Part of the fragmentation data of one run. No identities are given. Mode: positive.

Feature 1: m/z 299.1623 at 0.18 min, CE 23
# ++++ (>70%)
299.163
# +++ (30-70%)
281.051, 243.159, 122.914, 69.982, 62.017

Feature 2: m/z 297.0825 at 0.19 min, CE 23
# ++++ (>70%)
261.731, 175.962, 84.094

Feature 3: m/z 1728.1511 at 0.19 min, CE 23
# ++++ (>70%)
1375.791, 609.429, 270.865, 202.089
# +++ (30-70%)
306.020, 294.430

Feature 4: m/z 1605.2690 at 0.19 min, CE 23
# ++++ (>70%)
1341.428, 1236.152, 731.423, 466.533, 401.452, 391.520, 359.366, 245.211, 209.180, 172.262
# +++ (30-70%)
432.095

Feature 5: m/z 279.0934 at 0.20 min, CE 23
# ++++ (>70%)
279.092
# ++ (10-30%)
273.866, 272.139, 228.075, 223.811, 85.120, 80.948, 73.945, 55.076, 51.078

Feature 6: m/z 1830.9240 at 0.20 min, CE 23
# ++++ (>70%)
1637.425, 418.724, 415.834, 352.958, 273.725, 236.477, 216.251, 179.797, 171.876

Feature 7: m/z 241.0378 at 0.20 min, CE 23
# ++++ (>70%)
159.567, 126.556, 100.257, 83.775, 69.987, 60.090, 57.346, 56.974, 55.173

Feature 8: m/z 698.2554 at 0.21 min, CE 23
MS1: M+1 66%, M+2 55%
# ++++ (>70%)
369.122, 295.102, 239.095, 221.085
# +++ (30-70%)
593.261, 558.598, 388.023, 267.737, 109.944, 97.058, 88.942
# ++ (10-30%)
140.902

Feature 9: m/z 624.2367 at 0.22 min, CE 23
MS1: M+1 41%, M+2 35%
# ++++ (>70%)
369.124, 295.103, 239.095, 221.085, 169.792
# +++ (30-70%)
539.730, 533.075, 502.101, 300.907, 272.060, 149.046, 81.987, 71.993

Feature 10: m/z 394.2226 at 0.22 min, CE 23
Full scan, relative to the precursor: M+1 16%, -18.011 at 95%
# ++++ (>70%)
292.354, 199.945, 55.964

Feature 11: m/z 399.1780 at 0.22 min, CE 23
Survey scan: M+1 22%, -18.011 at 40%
# ++++ (>70%)
399.178
# + (<10%)
172.221, 114.982, 67.061, 56.972

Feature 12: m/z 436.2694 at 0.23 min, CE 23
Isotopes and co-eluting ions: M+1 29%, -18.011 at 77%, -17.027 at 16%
# ++++ (>70%)
347.135, 205.897, 181.125, 171.176, 140.815, 96.986, 65.988, 64.070

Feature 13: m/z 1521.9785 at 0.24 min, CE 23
# ++++ (>70%)
1521.973, 203.085
# ++ (10-30%)
1389.007, 603.646, 570.808, 457.859, 324.753, 274.613, 221.181, 211.921, 208.844, 207.589, 179.444, 154.203

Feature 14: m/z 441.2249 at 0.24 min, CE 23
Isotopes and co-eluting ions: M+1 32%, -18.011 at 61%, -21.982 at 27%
# ++++ (>70%)
441.225
# + (<10%)
396.725, 391.063, 337.888, 202.089, 124.970

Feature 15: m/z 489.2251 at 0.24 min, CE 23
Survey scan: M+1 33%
# ++++ (>70%)
489.225
# + (<10%)
439.779, 262.143, 150.042, 119.916

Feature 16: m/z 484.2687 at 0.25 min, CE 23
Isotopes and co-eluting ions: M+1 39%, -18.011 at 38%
# ++++ (>70%)
484.275
# +++ (30-70%)
431.311, 238.142, 201.140, 134.087, 106.092, 89.101

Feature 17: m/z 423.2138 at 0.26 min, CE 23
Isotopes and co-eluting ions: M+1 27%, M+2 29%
# ++++ (>70%)
423.214
# + (<10%)
279.949, 232.870, 230.135, 112.056, 70.972, 69.943

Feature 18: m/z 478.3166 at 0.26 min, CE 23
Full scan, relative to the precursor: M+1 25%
# ++++ (>70%)
417.830, 255.014, 178.186, 106.106

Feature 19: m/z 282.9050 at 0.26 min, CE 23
# ++++ (>70%)
272.181, 234.853, 230.036, 200.256, 168.791, 133.826, 69.088

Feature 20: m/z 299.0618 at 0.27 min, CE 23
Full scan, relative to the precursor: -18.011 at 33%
# ++++ (>70%)
299.061
# +++ (30-70%)
295.877, 281.052, 225.127, 94.045, 59.065, 53.004

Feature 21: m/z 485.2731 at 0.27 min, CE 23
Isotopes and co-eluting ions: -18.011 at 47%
# ++++ (>70%)
304.703, 171.024, 95.751, 89.216, 72.551, 69.407, 61.093, 59.826

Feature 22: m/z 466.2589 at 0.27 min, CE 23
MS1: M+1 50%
# ++++ (>70%)
431.284, 291.859, 270.187, 263.946, 183.949, 172.828, 113.082, 112.859, 110.867

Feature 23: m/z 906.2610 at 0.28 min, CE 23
# ++++ (>70%)
429.090
# +++ (30-70%)
493.909, 423.097, 406.259, 355.070, 315.219, 247.152, 202.089

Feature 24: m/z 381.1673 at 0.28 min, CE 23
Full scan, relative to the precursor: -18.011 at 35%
# ++++ (>70%)
381.167
# + (<10%)
222.719, 178.811, 88.775, 76.507, 65.090

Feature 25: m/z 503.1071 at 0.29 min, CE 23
# ++++ (>70%)
415.037, 299.062
# +++ (30-70%)
149.045
# ++ (10-30%)
375.347, 281.050, 167.055, 147.820, 86.072, 65.940

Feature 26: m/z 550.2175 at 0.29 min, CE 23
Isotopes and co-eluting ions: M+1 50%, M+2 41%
# ++++ (>70%)
507.796, 452.473, 412.226, 277.801, 240.050, 211.835, 198.077, 128.943, 65.076
# +++ (30-70%)
456.714, 412.359, 67.941

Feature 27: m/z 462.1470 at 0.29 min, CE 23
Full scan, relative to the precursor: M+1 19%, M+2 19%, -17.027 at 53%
# ++++ (>70%)
411.900, 389.003, 115.962, 102.958, 79.029

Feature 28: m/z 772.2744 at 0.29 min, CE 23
# ++++ (>70%)
632.393, 370.445, 295.103, 268.826, 251.042, 221.084

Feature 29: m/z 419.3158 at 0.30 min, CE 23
# ++++ (>70%)
380.909, 374.771, 328.877, 171.967, 140.868, 76.064, 56.044

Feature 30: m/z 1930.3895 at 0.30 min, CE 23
# ++++ (>70%)
1170.551, 960.927, 645.905, 503.541, 452.147, 439.796, 257.964, 182.246

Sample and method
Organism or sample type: Homo sapiens
MS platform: Thermo Orbitrap Exploris 240
Run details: treatment: HCMV infection (TB40/E-GFP); material: cultured fibroblast cells; strain: HFF-hTERT fibroblasts; time: 24 hours post infection
Dataset: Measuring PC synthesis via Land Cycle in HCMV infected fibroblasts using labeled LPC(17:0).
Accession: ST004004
